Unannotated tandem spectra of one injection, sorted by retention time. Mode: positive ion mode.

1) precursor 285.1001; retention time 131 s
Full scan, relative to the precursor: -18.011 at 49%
# MZ Abund
225.0427 100
227.0407 53
225.0619 26
227.0211 16
268.9774 13
229.0007 4
229.0202 4
247.0116 4
226.0432 3
245.0318 3
228.0226 2

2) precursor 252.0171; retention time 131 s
# MZ Abund
229.0002 100
168.0556 82
247.0129 44
91.8716 32
60.0127 31
62.0275 28
54.0276 27

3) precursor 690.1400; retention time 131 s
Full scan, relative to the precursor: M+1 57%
# MZ Abund
534.9687 100
91.0579 70
167.0556 65
491.4341 53
248.9988 50
189.1668 50
76.9687 43

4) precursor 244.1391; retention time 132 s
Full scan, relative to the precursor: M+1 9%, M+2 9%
# MZ Abund
119.0192 100
161.0659 88
179.0765 76
142.0350 69
137.0295 64
160.0454 31
228.0417 10
101.0089 6
143.0554 5
124.0252 5
184.0816 4
126.0128 3
116.0122 3

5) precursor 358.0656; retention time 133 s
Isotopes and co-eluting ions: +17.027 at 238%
# MZ Abund
91.0579 100
300.0634 64
191.1074 46
288.0082 41
358.0668 36
92.0575 29
73.0477 20
299.0610 19
286.0103 17
93.0546 17
287.0078 11
79.9009 9
277.7327 9
207.0267 8
71.9181 8

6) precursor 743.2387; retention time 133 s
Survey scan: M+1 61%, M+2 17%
# MZ Abund
59.0613 100
200.1336 4
67.0479 3
58.0784 3

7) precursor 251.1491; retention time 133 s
# MZ Abund
167.0556 100
135.0802 14
209.1021 12
149.0452 12
230.0032 6
106.8479 5

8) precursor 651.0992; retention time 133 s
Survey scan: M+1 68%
# MZ Abund
634.2024 100
167.1036 94
186.9081 89
445.3483 83
311.0035 83

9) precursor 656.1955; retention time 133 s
# MZ Abund
91.0578 100
215.2731 71
499.6684 59
153.1055 57

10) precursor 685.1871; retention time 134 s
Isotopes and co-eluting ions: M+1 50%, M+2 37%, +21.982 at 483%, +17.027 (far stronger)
# MZ Abund
91.0580 100
359.0297 85
498.3316 61
377.3414 56

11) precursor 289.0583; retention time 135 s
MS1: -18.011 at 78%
# MZ Abund
229.0006 100
247.0098 49
206.0976 45
219.1476 44
71.9421 43
117.0314 40
53.9562 36

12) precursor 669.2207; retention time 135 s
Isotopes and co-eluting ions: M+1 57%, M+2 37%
# MZ Abund
59.0613 100
91.0577 4
565.6797 3
363.9526 3
94.9804 2

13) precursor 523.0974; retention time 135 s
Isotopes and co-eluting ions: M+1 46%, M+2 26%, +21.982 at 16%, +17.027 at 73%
# MZ Abund
91.0580 100
359.0284 41
167.0554 29
418.9944 22
73.0476 15
344.9764 11
299.0617 10
225.0429 7
342.9960 7
400.9841 5
402.9620 5
301.0594 4
457.1528 4
285.0102 4
149.0449 4
398.4618 4
169.0529 3
156.8857 3
109.0679 3

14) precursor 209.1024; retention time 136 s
# MZ Abund
167.0555 100
149.0235 48
135.0805 34
149.0440 13
209.1020 5
169.0347 4
107.0498 3

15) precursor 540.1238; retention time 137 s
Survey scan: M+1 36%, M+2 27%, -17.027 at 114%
# MZ Abund
91.0579 100
418.9947 93
167.0555 25
223.0636 25
299.0622 23
73.0474 19
358.0653 19
225.0419 17
400.9858 15
285.0103 14
286.0066 11
288.0073 11
359.0289 10
287.0082 10
300.0612 9
247.8812 9
245.9376 8
160.9877 8
123.9677 7
117.8724 7
100.9491 7

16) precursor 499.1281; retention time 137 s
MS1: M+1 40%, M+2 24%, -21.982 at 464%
# MZ Abund
499.1300 100
224.7384 20
167.1828 16
173.1532 15

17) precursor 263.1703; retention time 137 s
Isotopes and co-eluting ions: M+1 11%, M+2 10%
# MZ Abund
161.0658 100
119.0192 91
179.0763 86
137.0295 46
161.0408 8
104.9928 6
179.0530 6
221.1224 5
64.9447 4

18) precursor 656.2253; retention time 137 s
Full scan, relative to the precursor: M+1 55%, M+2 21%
# MZ Abund
91.0582 100
346.1364 95
373.3117 81
167.0549 77
417.7014 75
309.1765 73
79.0677 65

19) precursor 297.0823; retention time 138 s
# MZ Abund
283.0302 100
281.0509 32
91.0579 32
266.9984 27
237.0785 26
225.0430 17
256.2635 17
73.0476 8
288.9937 4

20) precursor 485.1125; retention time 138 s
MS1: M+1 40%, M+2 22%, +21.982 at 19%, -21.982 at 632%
# MZ Abund
485.1144 100
350.2925 67
402.0087 63
132.9397 61
135.0802 55
63.0382 43

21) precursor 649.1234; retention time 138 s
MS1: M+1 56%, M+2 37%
# MZ Abund
182.0384 100
124.2416 99
495.0911 89
106.8439 87
134.4597 86
60.5095 72
52.2667 72
58.5082 71

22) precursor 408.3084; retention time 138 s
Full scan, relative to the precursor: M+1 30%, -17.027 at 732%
# MZ Abund
81.0191 100
314.8820 93
121.9070 84
177.7861 83

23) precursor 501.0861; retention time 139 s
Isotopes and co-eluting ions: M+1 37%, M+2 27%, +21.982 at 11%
# MZ Abund
395.6844 100
217.8919 98
460.2753 93
192.8187 88
89.0225 79
103.9270 74

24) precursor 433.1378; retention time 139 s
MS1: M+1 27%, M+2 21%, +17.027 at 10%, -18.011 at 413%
# MZ Abund
91.0580 100
359.0284 29
344.9758 26
73.0475 25
342.9992 18
346.9728 13
298.0325 9
387.4729 9
372.1956 9
169.0338 7
58.0456 7
57.0613 7

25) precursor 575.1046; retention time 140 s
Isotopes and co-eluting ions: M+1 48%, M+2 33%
# MZ Abund
416.2790 100
220.5732 88
93.9102 75
99.5338 72
56.0160 66
50.1042 65

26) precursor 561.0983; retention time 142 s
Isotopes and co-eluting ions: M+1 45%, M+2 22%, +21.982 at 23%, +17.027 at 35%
# MZ Abund
364.7288 100
537.1177 96
81.9232 79

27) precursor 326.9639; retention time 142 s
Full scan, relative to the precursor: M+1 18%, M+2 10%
# MZ Abund
225.0438 100
65.9753 54
240.6335 50
104.6917 50
75.2235 47
93.6420 46
128.2977 45
59.1550 39

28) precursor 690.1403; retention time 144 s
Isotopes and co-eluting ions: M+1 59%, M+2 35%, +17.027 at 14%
# MZ Abund
534.9699 100
91.0580 84
167.0555 67
460.9566 42
552.9794 27
559.5759 27
393.9704 26
507.7297 23
168.8931 23
73.0479 22
107.0597 19

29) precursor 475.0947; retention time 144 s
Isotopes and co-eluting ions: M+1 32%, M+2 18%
# MZ Abund
91.0581 100
415.0364 53
344.9751 42
73.0476 20
452.0818 18
216.8744 16
84.0387 15
57.9644 15

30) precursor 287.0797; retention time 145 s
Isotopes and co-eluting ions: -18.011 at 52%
# MZ Abund
227.0220 100
227.0411 54
229.0001 46
268.9771 35
264.9561 30
262.2172 30

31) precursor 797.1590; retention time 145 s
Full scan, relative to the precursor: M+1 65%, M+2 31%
# MZ Abund
369.7561 100
160.9230 100
216.9671 95
157.1705 85
127.8349 82
418.8542 78
335.0320 73
73.0109 64

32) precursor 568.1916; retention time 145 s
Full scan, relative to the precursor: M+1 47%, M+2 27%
# MZ Abund
299.0619 100
237.0791 90
355.0703 79
91.0580 72
223.0633 36
285.0101 23
167.0555 23
359.0272 20
225.0432 16
344.9767 16
73.0476 14
415.0378 12
281.0534 11
268.9780 8
412.0219 8
135.0700 8
246.0475 7
78.0518 7
132.0842 7
96.9312 7
61.9539 5

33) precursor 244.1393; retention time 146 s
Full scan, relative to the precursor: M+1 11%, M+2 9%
# MZ Abund
119.0192 100
161.0660 83
137.0295 71
179.0764 69
142.0350 63
160.0457 26
101.0092 9
184.0818 5
124.0247 3

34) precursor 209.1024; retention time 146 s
# MZ Abund
167.0556 100
149.0235 52
135.0807 47
149.0436 9
169.0343 6
209.1017 6

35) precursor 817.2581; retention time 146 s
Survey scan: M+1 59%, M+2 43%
# MZ Abund
59.0613 100
642.7764 20
553.5093 18
185.0604 16

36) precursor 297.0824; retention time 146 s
# MZ Abund
283.0305 100
281.0517 34
91.0580 27
225.0433 18
266.9994 17
256.2630 14
73.0477 11
265.0212 8
127.0270 4

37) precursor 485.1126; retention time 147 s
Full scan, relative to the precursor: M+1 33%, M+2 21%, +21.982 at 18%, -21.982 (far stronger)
# MZ Abund
187.9251 100
420.9247 94
206.2768 92
138.1194 91
218.7146 90
154.2627 88
154.2761 85
201.7136 83
54.4080 78
99.3908 76
50.5423 75
52.1146 73
60.8060 71
60.4889 67

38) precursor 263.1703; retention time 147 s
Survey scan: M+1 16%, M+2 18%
# MZ Abund
161.0659 100
119.0193 99
179.0762 76
137.0296 65
179.0520 10
161.0411 9
101.0094 6
203.1131 6
118.8626 5
196.1781 5

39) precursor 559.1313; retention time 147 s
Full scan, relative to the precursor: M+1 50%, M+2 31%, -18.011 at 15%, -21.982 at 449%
# MZ Abund
559.1285 100
155.9324 63
314.0926 58
162.8310 55
128.8499 54
135.9822 48

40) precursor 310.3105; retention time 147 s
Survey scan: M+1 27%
# MZ Abund
310.3091 100
60.9569 47
69.0708 47
87.8856 47

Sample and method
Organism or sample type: Homo sapiens
Instrument: Thermo Scientific Q Exactive Orbitrap
Study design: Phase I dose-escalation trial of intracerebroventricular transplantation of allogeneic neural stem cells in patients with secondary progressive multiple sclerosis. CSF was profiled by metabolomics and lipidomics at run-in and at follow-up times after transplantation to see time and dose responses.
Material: cerebrospinal fluid
Time: 6 months after transplantation
Clinical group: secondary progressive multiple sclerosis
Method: lipidomics positive mode
Treatment: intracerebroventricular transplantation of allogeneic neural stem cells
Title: Intracerebroventricular Transplantation of Foetal Allogeneic Neural Stem Cells in Patients with Secondary Progressive Multiple Sclerosis (hNSC-SPMS): a phase I dose-escalation clinical trial - Metabolomics Analysis of Human CSF
